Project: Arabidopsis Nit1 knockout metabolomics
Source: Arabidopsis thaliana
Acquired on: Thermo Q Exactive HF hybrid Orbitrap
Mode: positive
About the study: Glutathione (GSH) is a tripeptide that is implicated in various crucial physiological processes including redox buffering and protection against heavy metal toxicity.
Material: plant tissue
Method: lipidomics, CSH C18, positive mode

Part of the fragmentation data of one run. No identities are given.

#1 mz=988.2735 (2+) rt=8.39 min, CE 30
73.047, 480 / 91.058, 716 / 93.054, 262 / 167.056, 556 / 169.052, 339 /
225.043, 240 / 227.041, 308 / 239.095, 465 / 240.096, 348 / 241.093, 639 /
242.094, 261 / 299.062, 417 / 300.063, 451 / 301.060, 1000 / 302.061, 605 /
303.057, 544 / 357.068, 475 / 358.069, 415 / 359.069, 383 / 361.025, 490 /
362.026, 386 / 363.025, 459 / 364.025, 207 / 431.088, 309 / 432.087, 336 /
433.086, 425 / 434.085, 260 / 507.105, 231

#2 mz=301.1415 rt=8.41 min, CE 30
106.065, 7 / 301.142, 1000

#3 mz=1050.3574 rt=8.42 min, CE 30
88.112, 1000

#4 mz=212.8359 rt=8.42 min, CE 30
82.945, 398 / 88.112, 1000

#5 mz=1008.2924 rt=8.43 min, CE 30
86.028, 406 / 89.901, 385 / 121.115, 454 / 244.829, 414 / 304.214, 1000 /
407.929, 490 / 942.365, 506

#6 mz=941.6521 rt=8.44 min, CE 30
459.219, 42 / 460.226, 27 / 531.238, 24 / 532.247, 81 / 533.255, 75 /
575.302, 27 / 577.246, 36 / 591.261, 254 / 592.268, 290 / 593.275, 32 /
603.333, 311 / 605.276, 78 / 634.317, 38 / 662.346, 153 / 663.354, 787 /
941.652, 1000

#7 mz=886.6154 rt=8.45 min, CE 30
409.167, 6 / 886.615, 1000

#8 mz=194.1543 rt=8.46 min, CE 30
98.060, 13 / 104.071, 21 / 129.073, 8 / 135.044, 24 / 194.154, 1000

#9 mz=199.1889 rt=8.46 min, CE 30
74.097, 17 / 80.948, 7 / 100.076, 7 / 199.189, 1000

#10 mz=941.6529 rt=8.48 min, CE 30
459.218, 26 / 532.247, 41 / 533.255, 52 / 575.302, 21 / 577.245, 27 /
591.260, 141 / 592.268, 178 / 593.275, 21 / 603.333, 284 / 605.276, 71 /
634.317, 27 / 662.346, 148 / 663.355, 654 / 941.652, 1000

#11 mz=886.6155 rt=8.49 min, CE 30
282.093, 7 / 409.170, 5 / 886.615, 1000

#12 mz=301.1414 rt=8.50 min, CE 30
106.065, 11 / 301.143, 1000

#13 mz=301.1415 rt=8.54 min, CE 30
214.857, 21 / 301.142, 1000

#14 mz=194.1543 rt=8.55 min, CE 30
98.060, 13 / 104.071, 30 / 129.073, 14 / 135.044, 27 / 194.154, 1000

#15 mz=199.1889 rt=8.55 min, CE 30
74.096, 14 / 100.076, 6 / 199.189, 1000

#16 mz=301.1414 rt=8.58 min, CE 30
106.065, 12 / 301.143, 1000

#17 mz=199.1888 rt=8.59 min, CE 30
74.097, 15 / 83.086, 6 / 100.076, 9 / 199.189, 1000

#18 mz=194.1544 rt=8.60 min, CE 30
98.060, 13 / 104.071, 43 / 129.073, 15 / 135.044, 26 / 194.154, 1000

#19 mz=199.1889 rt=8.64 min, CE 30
74.096, 18 / 199.189, 1000

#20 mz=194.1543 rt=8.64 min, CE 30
98.060, 15 / 104.071, 26 / 129.073, 11 / 135.044, 28 / 194.154, 1000

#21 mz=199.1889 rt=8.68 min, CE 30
74.097, 16 / 100.076, 7 / 199.189, 1000

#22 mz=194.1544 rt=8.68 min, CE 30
98.060, 16 / 104.071, 38 / 129.073, 14 / 135.044, 24 / 194.154, 1000

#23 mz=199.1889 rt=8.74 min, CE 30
74.097, 14 / 199.189, 1000

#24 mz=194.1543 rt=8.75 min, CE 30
98.060, 12 / 104.071, 36 / 129.073, 14 / 135.045, 18 / 194.154, 1000

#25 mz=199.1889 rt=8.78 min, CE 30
74.096, 17 / 83.086, 6 / 100.076, 8 / 199.189, 1000

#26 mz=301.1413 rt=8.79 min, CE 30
106.065, 15 / 107.069, 6 / 283.136, 6 / 301.143, 1000

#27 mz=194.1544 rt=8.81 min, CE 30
98.060, 13 / 104.071, 27 / 129.073, 11 / 135.045, 24 / 194.154, 1000

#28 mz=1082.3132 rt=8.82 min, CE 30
82.975, 92 / 100.870, 94 / 126.857, 106 / 213.195, 1000 / 304.208, 146 /
517.669, 108 / 520.680, 108 / 521.342, 111 / 744.595, 124

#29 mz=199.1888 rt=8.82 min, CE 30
74.097, 14 / 80.948, 8 / 83.086, 7 / 199.189, 1000

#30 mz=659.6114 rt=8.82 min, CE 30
89.897, 12 / 144.999, 13 / 304.197, 24 / 304.230, 17 / 309.312, 12 /
641.513, 16 / 659.618, 1000

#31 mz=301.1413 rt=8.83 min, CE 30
301.060, 18 / 301.142, 1000

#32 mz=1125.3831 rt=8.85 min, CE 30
88.112, 1000 / 89.115, 55

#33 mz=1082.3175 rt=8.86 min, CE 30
115.082, 750 / 193.039, 810 / 223.273, 1000 / 623.765, 904

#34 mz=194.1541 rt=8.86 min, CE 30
98.060, 15 / 104.071, 25 / 129.073, 12 / 135.044, 28 / 194.154, 1000

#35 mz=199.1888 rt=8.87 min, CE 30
74.097, 17 / 80.948, 12 / 100.076, 8 / 199.189, 1000

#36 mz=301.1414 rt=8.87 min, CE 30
106.065, 6 / 301.142, 1000

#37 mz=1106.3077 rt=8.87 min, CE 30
70.042, 213 / 70.048, 1000 / 638.107, 61 / 729.883, 78

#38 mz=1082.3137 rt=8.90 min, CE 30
96.056, 169 / 130.165, 187 / 214.256, 1000 / 304.206, 299 / 318.217, 182 /
880.472, 191

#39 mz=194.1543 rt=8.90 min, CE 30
98.060, 14 / 104.071, 28 / 129.073, 11 / 135.044, 25 / 194.154, 1000

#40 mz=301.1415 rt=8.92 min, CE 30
106.065, 7 / 301.142, 1000

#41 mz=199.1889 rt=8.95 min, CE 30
74.097, 17 / 80.948, 8 / 82.945, 7 / 100.076, 8 / 199.189, 1000

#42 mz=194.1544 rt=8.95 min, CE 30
98.060, 13 / 104.071, 27 / 129.073, 12 / 135.044, 27 / 194.154, 1000

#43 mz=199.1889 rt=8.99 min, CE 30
74.097, 16 / 80.948, 12 / 82.945, 7 / 100.076, 7 / 199.189, 1000

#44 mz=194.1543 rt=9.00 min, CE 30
98.060, 12 / 104.071, 28 / 129.073, 14 / 135.044, 27 / 194.154, 1000

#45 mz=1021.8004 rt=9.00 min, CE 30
771.606, 30 / 1003.792, 14 / 1021.799, 1000

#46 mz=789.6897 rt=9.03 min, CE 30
80.948, 5 / 87.739, 34 / 87.746, 13 / 197.413, 10 / 304.222, 7 /
789.690, 1000

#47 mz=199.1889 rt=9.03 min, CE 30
74.096, 14 / 100.076, 8 / 199.189, 1000

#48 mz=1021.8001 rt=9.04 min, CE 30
213.775, 11 / 473.305, 6 / 771.604, 12 / 1021.800, 1000

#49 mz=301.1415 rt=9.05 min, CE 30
219.200, 10 / 301.142, 1000

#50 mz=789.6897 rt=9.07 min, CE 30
87.739, 34 / 87.746, 14 / 197.412, 13 / 789.689, 1000

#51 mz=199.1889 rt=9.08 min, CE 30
74.097, 16 / 84.089, 7 / 100.076, 7 / 199.189, 1000
